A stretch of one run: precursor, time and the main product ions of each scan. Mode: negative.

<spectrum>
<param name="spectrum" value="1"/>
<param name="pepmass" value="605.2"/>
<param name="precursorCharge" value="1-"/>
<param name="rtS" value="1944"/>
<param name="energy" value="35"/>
<MZ>393.2 395.2 411.1 507.2 551.3 569.2 587.2</MZ>
<intensity>3.6 5.8 10.3 3.1 18.1 48.1 100.0</intensity>
</spectrum>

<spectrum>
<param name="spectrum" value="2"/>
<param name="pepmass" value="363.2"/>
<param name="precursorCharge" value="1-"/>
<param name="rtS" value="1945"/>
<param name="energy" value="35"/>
<MZ>113.1 161.1 179.0 201.1</MZ>
<intensity>3.7 9.6 2.5 100.0</intensity>
</spectrum>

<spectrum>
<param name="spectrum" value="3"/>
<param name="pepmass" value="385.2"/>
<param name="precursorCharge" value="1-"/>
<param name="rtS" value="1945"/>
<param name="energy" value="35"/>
<MZ>134.6 178.8 222.2 222.9 224.1 238.7 241.2 295.0 307.3 322.7 323.4 338.5 341.2 367.0</MZ>
<intensity>17.0 67.0 13.7 87.2 40.7 14.8 22.7 81.4 14.7 26.2 37.1 14.6 25.0 100.0</intensity>
</spectrum>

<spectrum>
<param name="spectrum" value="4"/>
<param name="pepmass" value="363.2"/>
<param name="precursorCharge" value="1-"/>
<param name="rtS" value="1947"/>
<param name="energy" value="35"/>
<MZ>113.0 119.0 146.9 160.9 179.1 183.2 201.1 319.3</MZ>
<intensity>3.4 2.5 3.4 10.0 2.8 2.1 100.0 2.1</intensity>
</spectrum>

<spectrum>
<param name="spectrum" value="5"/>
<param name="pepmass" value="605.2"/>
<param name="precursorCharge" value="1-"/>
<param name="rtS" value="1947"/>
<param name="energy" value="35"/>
<MZ>249.1 395.2 411.2 507.2 551.2 569.3 587.3</MZ>
<intensity>3.0 2.7 8.1 3.0 16.5 44.8 100.0</intensity>
</spectrum>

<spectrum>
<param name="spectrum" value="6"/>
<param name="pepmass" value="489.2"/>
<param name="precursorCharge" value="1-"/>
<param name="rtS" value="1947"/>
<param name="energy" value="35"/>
<MZ>221.8 310.0 401.1 402.2 444.2 446.1 471.2 472.2</MZ>
<intensity>2.2 4.4 4.9 6.2 100.0 2.8 3.1 14.5</intensity>
</spectrum>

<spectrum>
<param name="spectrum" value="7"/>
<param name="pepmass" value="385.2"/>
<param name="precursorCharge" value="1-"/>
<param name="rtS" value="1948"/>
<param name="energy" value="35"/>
<MZ>127.0 135.1 179.0 189.2 205.1 221.2 222.2 247.5 265.1 327.2 329.9 341.3 357.3 367.2</MZ>
<intensity>33.2 59.7 44.6 27.2 19.3 23.7 36.3 71.6 100.0 38.7 22.4 62.0 34.7 75.0</intensity>
</spectrum>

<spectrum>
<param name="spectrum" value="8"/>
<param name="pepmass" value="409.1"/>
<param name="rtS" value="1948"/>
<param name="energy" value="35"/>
<MZ>181.1 213.1 256.4 257.2 274.4 275.1 277.2 279.1 291.1 309.1 349.3 363.3 390.4 391.2</MZ>
<intensity>14.9 6.3 10.3 76.7 13.2 100.0 24.7 10.0 15.7 85.8 15.6 4.5 10.0 45.1</intensity>
</spectrum>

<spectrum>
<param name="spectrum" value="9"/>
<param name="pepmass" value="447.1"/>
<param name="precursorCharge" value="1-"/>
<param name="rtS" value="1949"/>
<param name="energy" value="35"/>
<MZ>151.0 151.9 153.0 161.0 163.1 177.1 179.0 207.1 219.1 271.1 297.1 315.2 403.2 429.2</MZ>
<intensity>27.1 55.1 12.0 20.3 54.0 25.8 35.2 28.9 12.8 55.0 19.4 100.0 22.7 18.5</intensity>
</spectrum>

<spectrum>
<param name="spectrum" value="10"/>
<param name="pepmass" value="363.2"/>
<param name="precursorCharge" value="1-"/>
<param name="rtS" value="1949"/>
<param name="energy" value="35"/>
<MZ>113.1 143.0 147.1 160.9 165.1 179.1 201.1</MZ>
<intensity>3.7 2.8 3.7 8.3 2.3 3.3 100.0</intensity>
</spectrum>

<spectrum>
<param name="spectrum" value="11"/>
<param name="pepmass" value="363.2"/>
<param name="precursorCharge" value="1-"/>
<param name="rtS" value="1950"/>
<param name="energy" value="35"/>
<MZ>113.0 148.9 159.0 161.0 189.1 202.2 203.3 233.1 293.1 347.4</MZ>
<intensity>3.2 2.4 2.3 15.7 5.7 4.1 2.8 100.0 5.6 4.0</intensity>
</spectrum>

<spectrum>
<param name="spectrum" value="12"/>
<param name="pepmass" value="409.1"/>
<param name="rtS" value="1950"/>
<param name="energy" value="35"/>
<MZ>181.0 213.2 256.1 257.1 274.3 275.1 277.1 291.1 308.1 309.1 349.3 363.2 390.5 391.2</MZ>
<intensity>11.9 7.1 7.2 80.8 11.0 100.0 14.5 14.0 6.3 82.7 10.2 6.3 13.1 30.3</intensity>
</spectrum>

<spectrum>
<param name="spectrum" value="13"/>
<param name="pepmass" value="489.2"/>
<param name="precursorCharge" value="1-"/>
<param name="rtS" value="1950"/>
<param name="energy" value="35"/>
<MZ>341.1 402.2 443.6 444.3 446.1 454.1 471.2 472.4</MZ>
<intensity>2.0 3.5 14.7 100.0 4.8 2.2 3.5 5.9</intensity>
</spectrum>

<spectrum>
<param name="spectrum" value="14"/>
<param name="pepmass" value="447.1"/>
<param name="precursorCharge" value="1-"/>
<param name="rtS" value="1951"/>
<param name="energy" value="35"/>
<MZ>151.0 152.0 152.9 161.0 163.0 177.0 179.1 207.1 219.1 271.1 297.1 315.1 403.1 429.2</MZ>
<intensity>18.7 54.6 13.2 17.4 44.8 23.6 24.1 24.6 11.7 53.6 15.3 100.0 15.2 17.6</intensity>
</spectrum>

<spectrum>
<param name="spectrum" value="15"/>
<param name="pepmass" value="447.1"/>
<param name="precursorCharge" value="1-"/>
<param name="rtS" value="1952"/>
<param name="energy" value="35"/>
<MZ>151.2 152.0 153.0 161.0 163.1 164.0 177.1 179.1 271.1 272.2 315.0 316.2 404.3 430.2</MZ>
<intensity>20.7 58.0 37.0 20.2 41.1 29.7 30.2 26.2 41.1 47.1 49.9 100.0 23.6 29.2</intensity>
</spectrum>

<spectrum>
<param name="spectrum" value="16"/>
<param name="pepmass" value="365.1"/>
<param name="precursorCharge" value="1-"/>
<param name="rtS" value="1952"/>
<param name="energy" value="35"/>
<MZ>113.0 125.0 158.9 161.0 189.1 201.2 202.1 203.2 233.1 293.1 347.2</MZ>
<intensity>2.5 3.8 2.3 16.2 10.1 2.2 2.3 2.0 100.0 5.4 5.5</intensity>
</spectrum>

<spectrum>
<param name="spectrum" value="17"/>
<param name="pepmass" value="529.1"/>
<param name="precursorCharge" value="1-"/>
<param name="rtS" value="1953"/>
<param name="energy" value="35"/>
<MZ>190.9 206.9 353.2 367.2 411.3 433.1 440.1 443.1 461.2 467.4 469.2 483.2 485.2 511.2</MZ>
<intensity>20.3 14.8 17.0 24.2 11.8 45.0 18.0 39.0 15.9 12.6 53.7 39.9 58.6 100.0</intensity>
</spectrum>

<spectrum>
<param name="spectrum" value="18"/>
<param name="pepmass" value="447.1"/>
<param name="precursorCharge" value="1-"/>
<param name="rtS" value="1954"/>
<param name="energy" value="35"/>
<MZ>151.0 152.0 161.0 163.0 177.1 179.1 193.1 207.1 219.1 271.1 297.1 315.1 403.2 429.2</MZ>
<intensity>20.3 43.0 19.7 44.4 27.4 31.0 9.3 21.0 12.5 60.3 14.2 100.0 17.9 14.4</intensity>
</spectrum>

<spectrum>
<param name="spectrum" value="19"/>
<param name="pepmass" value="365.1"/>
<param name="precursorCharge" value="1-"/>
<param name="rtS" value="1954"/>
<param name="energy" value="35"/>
<MZ>113.0 125.0 160.9 189.1 233.0 293.0 347.1</MZ>
<intensity>2.3 2.2 15.9 4.0 100.0 6.1 2.2</intensity>
</spectrum>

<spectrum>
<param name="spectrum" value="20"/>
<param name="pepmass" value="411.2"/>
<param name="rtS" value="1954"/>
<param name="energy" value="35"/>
<MZ>160.9 235.3 257.0 275.2 276.1 277.1 279.2 293.0 309.1 310.2 311.2 351.1 365.3 393.2</MZ>
<intensity>22.4 13.8 61.2 78.7 22.1 41.9 45.5 16.1 10.0 12.2 47.1 10.3 100.0 46.3</intensity>
</spectrum>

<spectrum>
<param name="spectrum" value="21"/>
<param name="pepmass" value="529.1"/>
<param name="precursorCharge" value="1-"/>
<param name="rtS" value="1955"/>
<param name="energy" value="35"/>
<MZ>191.2 245.3 349.0 427.4 443.0 447.3 467.2 469.4 483.1 485.5 493.5 499.3 502.1 511.4</MZ>
<intensity>18.7 28.7 26.0 17.8 100.0 13.8 23.9 17.5 45.1 30.3 13.9 25.7 19.4 72.9</intensity>
</spectrum>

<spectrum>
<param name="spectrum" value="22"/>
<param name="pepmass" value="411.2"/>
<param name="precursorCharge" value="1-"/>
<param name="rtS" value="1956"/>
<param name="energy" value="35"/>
<MZ>129.0 213.2 257.1 258.1 259.1 275.1 276.1 277.1 279.2 309.0 311.1 351.3 365.1 393.1</MZ>
<intensity>7.9 6.0 22.8 5.7 13.5 34.9 9.7 12.8 49.8 5.7 36.0 8.3 100.0 44.8</intensity>
</spectrum>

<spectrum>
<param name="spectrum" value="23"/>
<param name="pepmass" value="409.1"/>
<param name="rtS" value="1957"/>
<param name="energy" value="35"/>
<MZ>145.1 181.1 213.2 256.2 257.1 274.3 275.2 277.1 291.2 308.2 309.1 363.2 390.4 391.2</MZ>
<intensity>6.6 9.0 6.3 12.2 87.3 12.0 100.0 19.6 10.6 9.6 79.2 9.3 10.3 33.0</intensity>
</spectrum>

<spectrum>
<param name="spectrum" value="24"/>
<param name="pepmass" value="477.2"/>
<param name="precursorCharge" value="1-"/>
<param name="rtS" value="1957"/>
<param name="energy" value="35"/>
<MZ>149.0 233.0 257.1 275.0 293.1 345.2 347.2 357.2 367.2 387.0 431.2 433.1 441.2 459.2</MZ>
<intensity>14.8 38.3 8.6 12.0 100.0 35.1 16.7 15.6 60.6 17.2 23.2 34.4 11.0 51.2</intensity>
</spectrum>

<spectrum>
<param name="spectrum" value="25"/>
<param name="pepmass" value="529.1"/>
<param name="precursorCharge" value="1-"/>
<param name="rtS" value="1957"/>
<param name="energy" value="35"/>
<MZ>163.0 305.2 363.7 367.0 433.3 441.2 443.1 469.2 483.3 485.1 487.0 493.3 510.5 511.3</MZ>
<intensity>8.1 5.2 7.1 11.8 5.7 6.1 100.0 14.5 25.6 19.8 5.5 10.0 6.4 30.2</intensity>
</spectrum>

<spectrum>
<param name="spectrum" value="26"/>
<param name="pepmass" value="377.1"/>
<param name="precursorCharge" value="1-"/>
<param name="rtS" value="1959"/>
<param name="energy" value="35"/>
<MZ>123.0 141.1 153.1 171.1 179.1 197.1 215.1 293.1 359.3</MZ>
<intensity>10.8 25.8 5.5 2.1 8.8 16.2 100.0 2.4 14.8</intensity>
</spectrum>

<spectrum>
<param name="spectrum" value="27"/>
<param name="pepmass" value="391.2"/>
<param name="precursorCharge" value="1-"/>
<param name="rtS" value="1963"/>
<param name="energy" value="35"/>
<MZ>160.9 165.1 179.0 211.2 235.1 257.2 345.2 347.2 373.2</MZ>
<intensity>10.6 2.3 3.4 4.5 3.4 2.0 100.0 2.6 4.0</intensity>
</spectrum>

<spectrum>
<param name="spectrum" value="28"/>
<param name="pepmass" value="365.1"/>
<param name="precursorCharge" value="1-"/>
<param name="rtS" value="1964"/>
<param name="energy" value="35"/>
<MZ>113.0 114.1 125.1 131.0 161.0 162.1 189.2 190.1 233.1 234.1 293.2 294.2 347.3 348.4</MZ>
<intensity>2.2 2.1 3.3 2.8 13.3 7.5 10.3 3.6 48.7 100.0 6.3 8.3 5.4 3.5</intensity>
</spectrum>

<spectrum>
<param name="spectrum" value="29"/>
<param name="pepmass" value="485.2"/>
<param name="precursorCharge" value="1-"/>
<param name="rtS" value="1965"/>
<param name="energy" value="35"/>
<MZ>422.2 423.2 424.3 467.2</MZ>
<intensity>2.1 100.0 2.2 19.8</intensity>
</spectrum>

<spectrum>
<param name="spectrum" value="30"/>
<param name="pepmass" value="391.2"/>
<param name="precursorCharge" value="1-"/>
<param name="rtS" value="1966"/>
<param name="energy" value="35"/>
<MZ>161.0 182.7 235.0 237.2 243.3 255.2 331.3 345.0 347.3 373.2</MZ>
<intensity>10.5 5.3 6.8 2.8 2.2 2.4 3.9 100.0 7.5 8.4</intensity>
</spectrum>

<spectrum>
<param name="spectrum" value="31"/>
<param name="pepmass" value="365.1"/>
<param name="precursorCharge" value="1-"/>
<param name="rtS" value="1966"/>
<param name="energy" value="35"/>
<MZ>113.0 124.9 131.0 149.0 160.9 162.0 189.1 190.1 233.1 234.1 293.1 294.2 347.5 348.4</MZ>
<intensity>2.2 3.9 2.4 2.5 22.3 7.8 11.1 5.8 69.6 100.0 4.5 7.2 6.1 4.2</intensity>
</spectrum>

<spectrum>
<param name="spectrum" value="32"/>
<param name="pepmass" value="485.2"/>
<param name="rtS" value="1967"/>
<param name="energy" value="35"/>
<MZ>423.1 424.3 467.2</MZ>
<intensity>100.0 2.3 15.0</intensity>
</spectrum>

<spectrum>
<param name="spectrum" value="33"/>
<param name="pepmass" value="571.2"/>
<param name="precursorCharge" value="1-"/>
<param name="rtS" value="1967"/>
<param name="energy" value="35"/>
<MZ>161.1 205.1 379.5 395.1 409.2 421.5 449.2 481.1 523.2 524.3 525.2 527.2 552.4 553.1</MZ>
<intensity>9.5 100.0 9.3 15.7 23.4 6.0 16.7 6.4 15.9 7.5 10.8 12.0 6.0 8.1</intensity>
</spectrum>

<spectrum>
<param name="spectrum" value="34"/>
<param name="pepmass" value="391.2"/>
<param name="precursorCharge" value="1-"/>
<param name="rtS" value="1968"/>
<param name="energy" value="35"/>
<MZ>161.0 178.8 211.2 331.2 345.1</MZ>
<intensity>10.6 3.1 4.3 2.6 100.0</intensity>
</spectrum>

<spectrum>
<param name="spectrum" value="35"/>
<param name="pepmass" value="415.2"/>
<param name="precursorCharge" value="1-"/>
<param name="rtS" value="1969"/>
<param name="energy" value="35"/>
<MZ>145.0 189.0 231.1 235.1 253.2 260.3 323.2 331.2 351.1 369.3 371.1 383.2 395.4 396.8</MZ>
<intensity>15.6 100.0 9.3 74.2 99.5 8.7 8.2 13.3 15.8 9.2 11.7 12.7 10.3 10.1</intensity>
</spectrum>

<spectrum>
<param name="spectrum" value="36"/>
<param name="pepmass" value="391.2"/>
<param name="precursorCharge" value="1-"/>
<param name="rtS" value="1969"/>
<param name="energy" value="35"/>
<MZ>159.5 161.0 183.1 211.3 238.4 244.3 307.2 308.2 344.7 345.4 346.2 348.2 358.2 374.2</MZ>
<intensity>4.6 25.3 6.8 9.0 4.8 11.2 4.2 50.9 6.4 5.5 100.0 4.6 10.9 7.3</intensity>
</spectrum>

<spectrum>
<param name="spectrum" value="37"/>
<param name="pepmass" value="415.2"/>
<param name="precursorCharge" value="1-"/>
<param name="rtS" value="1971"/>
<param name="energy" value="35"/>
<MZ>145.0 178.9 189.0 197.1 207.1 235.0 253.0 281.0 313.2 339.3 369.1 371.3 381.3 382.9</MZ>
<intensity>24.4 9.9 100.0 2.9 8.1 86.4 98.4 2.9 4.1 5.3 3.9 5.5 3.3 6.8</intensity>
</spectrum>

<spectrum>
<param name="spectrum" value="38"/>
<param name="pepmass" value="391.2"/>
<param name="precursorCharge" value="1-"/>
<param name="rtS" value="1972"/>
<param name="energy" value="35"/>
<MZ>161.1 162.0 165.1 238.2 272.1 290.0 308.2 344.6 345.4 346.2 348.3 362.2</MZ>
<intensity>8.4 4.2 2.0 2.6 2.6 3.0 29.2 2.7 19.4 100.0 3.1 2.8</intensity>
</spectrum>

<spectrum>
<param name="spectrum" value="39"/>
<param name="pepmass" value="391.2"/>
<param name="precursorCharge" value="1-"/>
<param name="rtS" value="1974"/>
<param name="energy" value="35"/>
<MZ>161.1 162.0 212.2 308.1 345.0 346.2 347.9 374.4</MZ>
<intensity>8.4 6.7 3.2 13.0 9.3 100.0 3.3 4.1</intensity>
</spectrum>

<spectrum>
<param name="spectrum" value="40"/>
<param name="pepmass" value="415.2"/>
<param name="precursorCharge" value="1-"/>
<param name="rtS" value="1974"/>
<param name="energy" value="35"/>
<MZ>119.0 133.1 145.1 189.1 193.3 205.0 209.0 217.2 234.9 253.1 351.3 357.2 369.4 381.2</MZ>
<intensity>3.9 2.3 3.9 100.0 2.3 2.5 3.2 3.5 83.9 55.6 3.9 2.1 2.2 4.4</intensity>
</spectrum>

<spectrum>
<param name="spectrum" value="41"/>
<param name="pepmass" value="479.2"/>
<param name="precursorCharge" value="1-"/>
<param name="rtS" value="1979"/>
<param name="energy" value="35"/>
<MZ>148.9 175.0 193.0 235.2 305.3 337.1 347.2 349.2 355.2 363.3 409.4 433.2 435.2 461.2</MZ>
<intensity>9.3 13.3 100.0 38.8 15.7 59.5 8.0 6.3 12.3 18.0 26.3 7.3 7.3 40.4</intensity>
</spectrum>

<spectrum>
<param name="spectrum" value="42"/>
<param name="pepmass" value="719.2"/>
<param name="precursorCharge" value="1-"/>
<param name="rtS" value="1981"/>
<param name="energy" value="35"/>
<MZ>359.2 545.5 675.2 681.3 682.2</MZ>
<intensity>100.0 3.8 16.7 2.5 3.0</intensity>
</spectrum>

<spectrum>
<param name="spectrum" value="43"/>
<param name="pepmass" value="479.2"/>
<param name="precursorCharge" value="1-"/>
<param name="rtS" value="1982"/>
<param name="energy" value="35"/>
<MZ>149.0 175.0 191.1 193.0 235.1 305.1 337.1 347.1 355.1 363.2 409.2 433.3 460.8 461.4</MZ>
<intensity>5.2 7.8 5.3 100.0 27.9 7.3 55.6 5.7 14.9 12.7 16.3 6.2 8.6 19.6</intensity>
</spectrum>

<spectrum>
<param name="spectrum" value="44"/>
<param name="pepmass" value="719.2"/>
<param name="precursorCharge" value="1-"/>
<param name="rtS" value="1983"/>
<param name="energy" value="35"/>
<MZ>359.2 360.3 545.2 675.2</MZ>
<intensity>100.0 2.1 2.5 17.8</intensity>
</spectrum>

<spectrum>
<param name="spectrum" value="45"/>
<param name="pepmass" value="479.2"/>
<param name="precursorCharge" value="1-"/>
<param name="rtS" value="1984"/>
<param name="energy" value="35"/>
<MZ>149.0 175.0 191.0 193.1 235.1 337.1 347.2 355.1 363.2 409.1 419.3 421.3 433.1 461.2</MZ>
<intensity>6.5 8.4 6.1 100.0 28.5 63.5 8.2 12.7 30.9 6.8 7.3 3.9 9.8 28.6</intensity>
</spectrum>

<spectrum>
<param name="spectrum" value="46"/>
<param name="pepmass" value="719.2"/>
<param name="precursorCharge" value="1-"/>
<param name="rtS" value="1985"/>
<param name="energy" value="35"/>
<MZ>359.2 675.1</MZ>
<intensity>100.0 12.6</intensity>
</spectrum>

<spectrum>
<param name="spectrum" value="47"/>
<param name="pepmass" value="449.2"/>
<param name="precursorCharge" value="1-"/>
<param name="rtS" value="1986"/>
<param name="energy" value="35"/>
<MZ>128.8 199.1 251.2 259.0 269.2 287.1 313.3 317.0 328.1 361.2 403.2 405.2 408.1 431.1</MZ>
<intensity>4.4 21.7 3.7 13.1 7.2 62.6 5.4 3.6 3.5 100.0 14.1 26.8 3.5 22.8</intensity>
</spectrum>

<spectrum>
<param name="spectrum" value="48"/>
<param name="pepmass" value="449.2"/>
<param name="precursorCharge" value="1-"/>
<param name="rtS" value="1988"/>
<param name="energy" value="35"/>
<MZ>199.0 218.0 251.0 259.1 269.3 287.1 293.0 315.2 317.1 361.1 401.4 403.2 405.2 431.4</MZ>
<intensity>46.3 3.1 4.3 3.2 2.9 72.8 3.5 3.9 3.9 100.0 3.4 12.7 10.8 2.8</intensity>
</spectrum>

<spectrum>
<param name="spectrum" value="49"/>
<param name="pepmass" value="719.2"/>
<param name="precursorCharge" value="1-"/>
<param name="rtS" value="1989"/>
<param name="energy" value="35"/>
<MZ>239.2 297.0 359.1 360.2 402.5 554.4 585.8 610.1 621.3 633.3 675.6 676.5 700.9 702.4</MZ>
<intensity>4.2 2.7 100.0 50.4 2.9 2.6 2.7 2.8 3.6 7.8 27.6 22.8 4.3 2.7</intensity>
</spectrum>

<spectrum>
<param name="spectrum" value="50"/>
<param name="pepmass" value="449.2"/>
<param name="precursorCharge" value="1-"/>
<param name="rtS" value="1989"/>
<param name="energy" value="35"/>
<MZ>161.0 271.2 289.1 319.2 335.3 345.2 363.2 405.0 407.3 433.1</MZ>
<intensity>2.5 3.1 50.9 3.4 100.0 6.7 6.5 40.1 3.0 53.4</intensity>
</spectrum>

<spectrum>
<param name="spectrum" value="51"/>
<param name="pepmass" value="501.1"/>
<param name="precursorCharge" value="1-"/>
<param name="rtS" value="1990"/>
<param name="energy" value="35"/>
<MZ>163.0 174.9 325.3 337.1 439.2 457.2 483.3</MZ>
<intensity>100.0 2.3 9.1 16.1 4.9 3.7 11.7</intensity>
</spectrum>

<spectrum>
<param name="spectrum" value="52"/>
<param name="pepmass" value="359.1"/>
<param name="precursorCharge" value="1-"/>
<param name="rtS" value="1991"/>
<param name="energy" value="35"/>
<MZ>182.1 183.1 197.0 198.1</MZ>
<intensity>4.8 3.2 66.7 100.0</intensity>
</spectrum>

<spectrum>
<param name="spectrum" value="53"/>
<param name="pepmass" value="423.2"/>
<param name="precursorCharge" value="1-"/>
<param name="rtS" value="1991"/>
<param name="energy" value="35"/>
<MZ>143.0 157.1 161.0 173.1 175.0 215.0 291.3 293.3 335.1 361.1 363.2 379.3 387.2 405.2</MZ>
<intensity>7.4 19.3 9.0 18.6 37.9 7.5 12.4 9.5 13.4 16.1 61.7 7.3 12.0 100.0</intensity>
</spectrum>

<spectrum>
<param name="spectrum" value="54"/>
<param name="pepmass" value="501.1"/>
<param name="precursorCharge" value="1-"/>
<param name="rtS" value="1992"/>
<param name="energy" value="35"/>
<MZ>163.1 175.0 325.1 337.1 439.2 457.3 483.2</MZ>
<intensity>100.0 3.1 8.8 13.8 5.2 2.7 12.7</intensity>
</spectrum>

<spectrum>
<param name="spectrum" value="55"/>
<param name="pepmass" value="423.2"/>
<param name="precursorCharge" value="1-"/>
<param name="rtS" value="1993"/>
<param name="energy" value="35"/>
<MZ>157.0 161.0 173.0 175.0 291.2 293.2 305.1 325.2 335.1 361.2 363.2 377.1 404.6 405.3</MZ>
<intensity>13.0 17.2 29.0 49.1 18.8 9.3 16.1 10.7 13.3 19.9 68.7 11.4 11.3 100.0</intensity>
</spectrum>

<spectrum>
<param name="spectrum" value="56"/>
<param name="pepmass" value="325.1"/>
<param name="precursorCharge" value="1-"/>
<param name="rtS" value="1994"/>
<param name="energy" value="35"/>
<MZ>101.0 113.0 118.9 143.1 145.0 159.0 160.9 163.1 233.1 237.1 238.0 280.2 281.3 307.1</MZ>
<intensity>36.5 22.6 10.5 6.7 27.3 9.7 67.7 16.9 91.3 5.6 7.9 23.8 13.6 100.0</intensity>
</spectrum>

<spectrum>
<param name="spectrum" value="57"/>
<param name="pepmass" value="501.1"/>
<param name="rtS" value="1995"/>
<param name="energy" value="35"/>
<MZ>163.0 175.0 325.1 337.3 425.3 439.2 457.2 483.1</MZ>
<intensity>100.0 4.0 7.6 17.3 2.0 7.4 3.7 12.6</intensity>
</spectrum>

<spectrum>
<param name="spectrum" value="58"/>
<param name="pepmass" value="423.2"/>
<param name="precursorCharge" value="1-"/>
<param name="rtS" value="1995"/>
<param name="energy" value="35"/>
<MZ>131.0 157.0 173.0 174.9 191.0 215.1 291.3 305.3 335.2 361.3 363.1 377.1 387.2 405.3</MZ>
<intensity>7.3 14.6 32.5 37.2 9.1 8.2 24.0 15.0 11.3 16.5 61.9 10.3 8.6 100.0</intensity>
</spectrum>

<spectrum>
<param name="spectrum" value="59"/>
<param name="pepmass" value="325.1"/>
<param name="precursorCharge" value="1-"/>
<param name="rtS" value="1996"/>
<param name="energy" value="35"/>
<MZ>101.0 112.9 118.9 143.1 144.9 159.0 161.0 162.9 233.1 279.0 280.2 281.2 307.1 310.2</MZ>
<intensity>35.2 36.7 13.4 10.5 41.8 19.3 68.3 11.3 80.6 7.0 7.9 12.6 100.0 7.3</intensity>
</spectrum>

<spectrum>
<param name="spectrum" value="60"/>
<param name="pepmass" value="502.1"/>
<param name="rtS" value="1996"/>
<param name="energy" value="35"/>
<MZ>163.0 164.0 175.0 325.2 326.2 337.1 338.3 440.3 458.2 466.3 484.2</MZ>
<intensity>100.0 74.5 3.3 8.0 8.1 13.4 17.9 10.2 5.2 2.9 19.5</intensity>
</spectrum>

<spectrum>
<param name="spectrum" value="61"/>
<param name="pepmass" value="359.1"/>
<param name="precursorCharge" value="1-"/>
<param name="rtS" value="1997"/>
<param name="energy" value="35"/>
<MZ>182.1 197.0</MZ>
<intensity>4.0 100.0</intensity>
</spectrum>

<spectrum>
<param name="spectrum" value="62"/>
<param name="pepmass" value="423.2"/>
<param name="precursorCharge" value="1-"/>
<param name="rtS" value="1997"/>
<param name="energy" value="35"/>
<MZ>131.0 157.0 173.1 175.0 191.0 214.9 291.2 305.2 361.3 363.1 364.2 387.2 405.1 406.2</MZ>
<intensity>11.9 17.2 34.9 51.7 11.4 9.6 13.8 14.4 12.0 76.2 22.1 10.7 100.0 31.2</intensity>
</spectrum>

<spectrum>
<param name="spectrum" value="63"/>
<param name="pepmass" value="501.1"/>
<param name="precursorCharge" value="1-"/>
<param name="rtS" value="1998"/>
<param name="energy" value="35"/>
<MZ>163.0 164.0 175.0 325.1 326.2 337.1 338.3 440.3 458.1 483.5 484.2</MZ>
<intensity>100.0 66.9 4.4 7.3 10.1 12.4 12.2 7.3 5.0 2.2 20.2</intensity>
</spectrum>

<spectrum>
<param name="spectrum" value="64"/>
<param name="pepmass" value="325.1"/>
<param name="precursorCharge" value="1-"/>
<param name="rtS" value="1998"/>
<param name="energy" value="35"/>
<MZ>101.0 113.1 119.0 143.0 145.0 159.0 161.0 163.2 233.1 239.2 279.2 280.2 281.2 307.1</MZ>
<intensity>34.3 34.5 8.7 8.1 33.4 11.0 85.0 17.0 87.4 4.8 8.7 7.2 14.1 100.0</intensity>
</spectrum>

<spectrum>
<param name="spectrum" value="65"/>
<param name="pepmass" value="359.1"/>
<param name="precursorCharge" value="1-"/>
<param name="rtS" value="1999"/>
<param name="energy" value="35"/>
<MZ>182.1 197.1 327.3</MZ>
<intensity>4.3 100.0 3.9</intensity>
</spectrum>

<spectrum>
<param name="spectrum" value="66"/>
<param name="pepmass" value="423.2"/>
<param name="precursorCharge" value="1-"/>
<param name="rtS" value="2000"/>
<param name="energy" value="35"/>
<MZ>131.0 143.1 157.0 173.0 174.9 191.1 291.2 305.2 361.3 363.1 364.1 387.2 405.2 406.2</MZ>
<intensity>7.6 6.0 15.3 28.0 42.2 6.2 7.4 8.6 9.6 63.8 9.2 8.1 100.0 16.9</intensity>
</spectrum>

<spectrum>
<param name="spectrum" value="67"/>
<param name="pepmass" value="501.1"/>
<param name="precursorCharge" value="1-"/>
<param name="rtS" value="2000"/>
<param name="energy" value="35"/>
<MZ>163.1 164.1 174.9 176.1 325.6 326.3 337.1 338.2 340.2 440.0 442.2 458.3 483.0 484.2</MZ>
<intensity>100.0 60.9 3.8 3.3 2.6 7.4 15.7 18.1 6.9 10.6 3.8 4.3 3.9 27.1</intensity>
</spectrum>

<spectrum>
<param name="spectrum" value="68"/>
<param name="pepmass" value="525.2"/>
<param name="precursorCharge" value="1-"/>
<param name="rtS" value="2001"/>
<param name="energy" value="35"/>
<MZ>156.9 173.1 175.1 349.3 363.2 393.2 465.4 479.3 481.2 489.3 495.2 507.2</MZ>
<intensity>2.5 2.3 3.6 8.1 5.4 2.3 7.8 100.0 6.2 7.3 2.0 37.0</intensity>
</spectrum>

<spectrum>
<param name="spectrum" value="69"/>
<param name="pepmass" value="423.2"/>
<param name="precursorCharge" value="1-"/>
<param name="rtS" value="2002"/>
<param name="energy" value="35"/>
<MZ>130.9 156.9 173.1 175.1 191.1 215.0 291.2 305.2 335.2 361.2 363.1 387.2 405.2 406.1</MZ>
<intensity>9.0 22.5 31.1 40.9 9.4 8.9 8.3 9.7 7.3 10.0 67.4 9.0 100.0 17.3</intensity>
</spectrum>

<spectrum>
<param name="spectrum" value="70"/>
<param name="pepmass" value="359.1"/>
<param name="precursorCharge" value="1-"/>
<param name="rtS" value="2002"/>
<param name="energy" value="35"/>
<MZ>182.1 197.1 327.2</MZ>
<intensity>4.8 100.0 10.3</intensity>
</spectrum>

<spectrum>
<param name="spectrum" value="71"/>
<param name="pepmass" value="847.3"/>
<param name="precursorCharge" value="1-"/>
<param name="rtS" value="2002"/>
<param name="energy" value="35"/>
<MZ>378.9 423.2 429.3 430.1 486.1 495.3 648.5 656.9 666.8 770.8 803.0 811.2 827.3 832.5</MZ>
<intensity>2.0 100.0 2.6 2.5 4.0 4.5 3.8 7.1 5.0 3.8 2.5 3.9 3.1 4.2</intensity>
</spectrum>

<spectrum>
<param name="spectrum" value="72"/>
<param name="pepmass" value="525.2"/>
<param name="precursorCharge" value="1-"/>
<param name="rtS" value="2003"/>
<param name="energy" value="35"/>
<MZ>157.0 175.0 179.1 335.1 363.1 409.2 423.3 464.0 465.3 477.1 479.2 481.2 489.3 507.3</MZ>
<intensity>4.5 7.4 2.5 3.0 5.9 3.0 4.1 2.5 10.5 5.6 100.0 15.3 4.5 46.1</intensity>
</spectrum>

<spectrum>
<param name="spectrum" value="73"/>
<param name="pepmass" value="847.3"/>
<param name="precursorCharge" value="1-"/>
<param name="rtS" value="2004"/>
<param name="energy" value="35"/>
<MZ>423.3 459.4 503.3 521.4 667.6 725.8 757.2 799.3 803.2 817.7 828.5</MZ>
<intensity>100.0 2.1 4.0 3.4 3.8 4.7 3.7 6.2 4.1 2.7 2.1</intensity>
</spectrum>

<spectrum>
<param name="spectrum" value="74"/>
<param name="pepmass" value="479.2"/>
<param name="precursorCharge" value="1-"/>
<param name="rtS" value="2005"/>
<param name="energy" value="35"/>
<MZ>161.0 173.0 175.1 192.9 235.1 317.1 337.1 347.1 355.2 363.1 419.2 433.2 443.3 461.2</MZ>
<intensity>6.1 8.4 10.7 100.0 36.9 8.0 43.0 21.4 7.6 41.9 9.8 8.1 5.7 24.9</intensity>
</spectrum>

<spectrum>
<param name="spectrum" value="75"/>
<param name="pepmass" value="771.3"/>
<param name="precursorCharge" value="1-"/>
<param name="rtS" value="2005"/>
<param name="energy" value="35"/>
<MZ>367.0 397.2 423.2 495.6 543.4 547.7 587.4 603.4 604.3 641.5 651.4 655.3 711.2 753.4</MZ>
<intensity>23.3 19.0 74.4 18.9 23.6 27.8 33.9 28.0 20.8 27.0 44.1 29.3 78.8 100.0</intensity>
</spectrum>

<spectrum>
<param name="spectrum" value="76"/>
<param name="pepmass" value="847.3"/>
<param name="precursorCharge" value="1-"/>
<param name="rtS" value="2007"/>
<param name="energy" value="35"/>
<MZ>323.4 423.3 483.4 493.5 626.9 646.3 683.1 781.1 784.8 803.2 829.3</MZ>
<intensity>2.5 100.0 2.6 3.1 2.1 3.1 5.2 4.2 2.2 5.7 11.1</intensity>
</spectrum>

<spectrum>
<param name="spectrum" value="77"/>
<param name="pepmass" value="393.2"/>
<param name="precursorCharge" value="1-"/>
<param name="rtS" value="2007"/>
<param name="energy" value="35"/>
<MZ>161.1 231.2 243.0 283.4 300.0 313.3 319.0 323.5 330.2 331.2 345.2 347.2 348.1 375.3</MZ>
<intensity>6.3 13.4 7.0 5.3 22.0 11.1 8.1 5.7 7.5 27.9 45.1 100.0 21.7 21.1</intensity>
</spectrum>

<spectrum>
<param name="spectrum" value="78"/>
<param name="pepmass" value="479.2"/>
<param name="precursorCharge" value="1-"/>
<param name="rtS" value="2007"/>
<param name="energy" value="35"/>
<MZ>148.9 160.9 173.2 175.0 193.1 233.1 235.1 337.2 347.2 355.2 363.2 419.3 433.2 461.1</MZ>
<intensity>8.4 7.8 5.8 17.6 100.0 5.6 40.7 44.8 19.2 6.0 46.5 8.9 5.4 21.2</intensity>
</spectrum>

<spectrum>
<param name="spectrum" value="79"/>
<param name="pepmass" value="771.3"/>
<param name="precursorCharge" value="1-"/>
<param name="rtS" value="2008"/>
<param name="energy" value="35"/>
<MZ>359.1 423.3 477.4 527.6 591.1 595.3 609.2 627.4 651.4 710.2 711.2 725.2 727.3 753.2</MZ>
<intensity>27.5 90.5 19.2 20.0 48.6 33.0 23.3 20.0 20.1 22.7 65.2 23.7 73.9 100.0</intensity>
</spectrum>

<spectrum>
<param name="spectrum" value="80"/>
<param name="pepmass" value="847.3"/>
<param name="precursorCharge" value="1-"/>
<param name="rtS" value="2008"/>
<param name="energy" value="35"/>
<MZ>423.3 424.3 502.5 506.3 519.4 522.3 593.2 607.6 624.1 648.2 668.4 722.7 762.1 830.4</MZ>
<intensity>100.0 89.4 7.8 7.4 4.8 9.9 4.4 7.2 4.1 11.3 5.2 5.2 9.3 11.8</intensity>
</spectrum>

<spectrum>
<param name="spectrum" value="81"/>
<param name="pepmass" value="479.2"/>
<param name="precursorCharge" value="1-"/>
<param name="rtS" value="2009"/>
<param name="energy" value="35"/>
<MZ>148.9 161.0 173.1 175.0 191.1 193.1 235.1 293.2 337.2 347.2 363.3 419.2 433.2 461.3</MZ>
<intensity>5.6 5.0 7.1 8.9 5.3 100.0 33.3 8.4 49.8 28.3 38.2 7.1 4.2 19.8</intensity>
</spectrum>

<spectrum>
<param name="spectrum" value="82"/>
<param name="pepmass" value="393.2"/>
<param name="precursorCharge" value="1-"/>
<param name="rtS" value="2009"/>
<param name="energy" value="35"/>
<MZ>143.0 185.0 189.2 194.9 300.2 313.1 330.3 331.3 345.2 347.1 348.1 349.1 363.3 375.2</MZ>
<intensity>6.4 6.0 7.0 8.0 65.2 33.5 14.1 28.3 56.4 100.0 34.9 11.7 6.0 5.7</intensity>
</spectrum>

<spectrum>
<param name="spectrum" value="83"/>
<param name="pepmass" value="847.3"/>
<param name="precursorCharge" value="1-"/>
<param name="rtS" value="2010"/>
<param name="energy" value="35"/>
<MZ>274.0 416.3 423.5 424.3 478.5 514.5 534.2 596.1 619.2 668.4 726.7 762.4 810.5 818.3</MZ>
<intensity>2.5 2.3 65.0 100.0 5.0 3.1 2.3 7.2 3.1 2.7 3.3 5.1 4.1 5.3</intensity>
</spectrum>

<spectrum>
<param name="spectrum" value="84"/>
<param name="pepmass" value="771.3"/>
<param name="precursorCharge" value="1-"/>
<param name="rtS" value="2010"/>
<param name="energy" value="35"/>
<MZ>359.3 369.1 411.2 423.3 425.2 477.1 485.4 595.3 604.2 609.1 615.2 649.0 711.2 727.5</MZ>
<intensity>19.7 22.6 40.7 100.0 20.1 28.9 26.7 25.2 20.8 44.4 19.6 23.1 63.7 59.3</intensity>
</spectrum>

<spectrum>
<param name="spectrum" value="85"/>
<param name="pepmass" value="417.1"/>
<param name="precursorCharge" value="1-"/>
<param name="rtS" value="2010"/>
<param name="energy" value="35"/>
<MZ>119.1 145.1 153.0 211.3 213.1 240.9 255.0 285.3 327.2 354.9 371.3 375.3 387.3 399.1</MZ>
<intensity>16.4 51.6 14.3 8.6 100.0 9.2 17.5 29.4 15.1 9.4 19.8 10.3 32.9 12.7</intensity>
</spectrum>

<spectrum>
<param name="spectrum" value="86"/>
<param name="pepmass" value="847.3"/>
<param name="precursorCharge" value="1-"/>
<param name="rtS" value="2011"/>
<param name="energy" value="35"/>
<MZ>423.2 424.2 430.3 473.3 486.1 587.7 647.9 649.0 774.6 786.3 804.5 818.7 830.1</MZ>
<intensity>100.0 69.0 2.8 2.2 3.2 3.4 5.4 7.1 2.1 10.0 9.1 7.7 2.1</intensity>
</spectrum>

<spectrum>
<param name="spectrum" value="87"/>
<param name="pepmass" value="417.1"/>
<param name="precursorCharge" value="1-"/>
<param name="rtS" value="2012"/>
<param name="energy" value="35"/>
<MZ>119.0 145.2 177.2 213.1 230.9 257.0 285.2 341.2 355.1 357.1 359.2 371.1 373.1 399.2</MZ>
<intensity>27.3 43.2 36.0 100.0 14.0 16.9 57.9 15.8 14.0 35.3 15.8 56.3 67.8 29.0</intensity>
</spectrum>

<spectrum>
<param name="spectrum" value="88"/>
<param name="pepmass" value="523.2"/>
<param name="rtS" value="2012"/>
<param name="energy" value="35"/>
<MZ>179.1 184.9 285.2 329.2 343.3 359.2 361.1 463.3 477.2 479.2 505.2</MZ>
<intensity>4.2 2.3 7.1 2.3 8.9 2.3 3.7 4.0 100.0 8.0 9.2</intensity>
</spectrum>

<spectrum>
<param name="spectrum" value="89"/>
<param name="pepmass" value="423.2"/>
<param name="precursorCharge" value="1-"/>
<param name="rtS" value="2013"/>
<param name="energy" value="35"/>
<MZ>131.0 157.0 173.0 174.1 175.1 176.0 193.1 362.2 363.3 364.2 365.2 388.2 406.2 407.2</MZ>
<intensity>9.1 13.5 26.4 15.3 36.0 15.3 8.8 10.7 26.5 53.7 17.1 8.7 100.0 34.7</intensity>
</spectrum>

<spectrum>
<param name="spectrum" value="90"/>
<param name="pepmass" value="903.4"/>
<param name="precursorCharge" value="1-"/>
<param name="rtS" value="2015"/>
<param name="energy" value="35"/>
<MZ>346.7 392.0 423.4 477.1 478.3 479.2 603.0 678.4 726.2 769.9 784.4 804.8 863.2 885.3</MZ>
<intensity>28.7 25.2 89.7 50.0 26.0 100.0 22.2 21.8 28.2 48.2 28.7 39.8 40.3 33.6</intensity>
</spectrum>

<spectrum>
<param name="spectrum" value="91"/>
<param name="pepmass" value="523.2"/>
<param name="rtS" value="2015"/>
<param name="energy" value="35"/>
<MZ>285.1 343.2 347.2 361.2 463.1 477.1 479.3 505.3</MZ>
<intensity>3.1 7.5 3.2 4.4 2.6 100.0 4.1 6.2</intensity>
</spectrum>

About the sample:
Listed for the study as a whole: Petroselinum crispum, blank sample
Acquired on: LTQ-FT (Thermo Fisher Scientific)
Sample: treatment: greenhouse grown, 15N labeled; cultivar: Paramount; tissue: shoot
Data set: LC-MS analysis of parsley
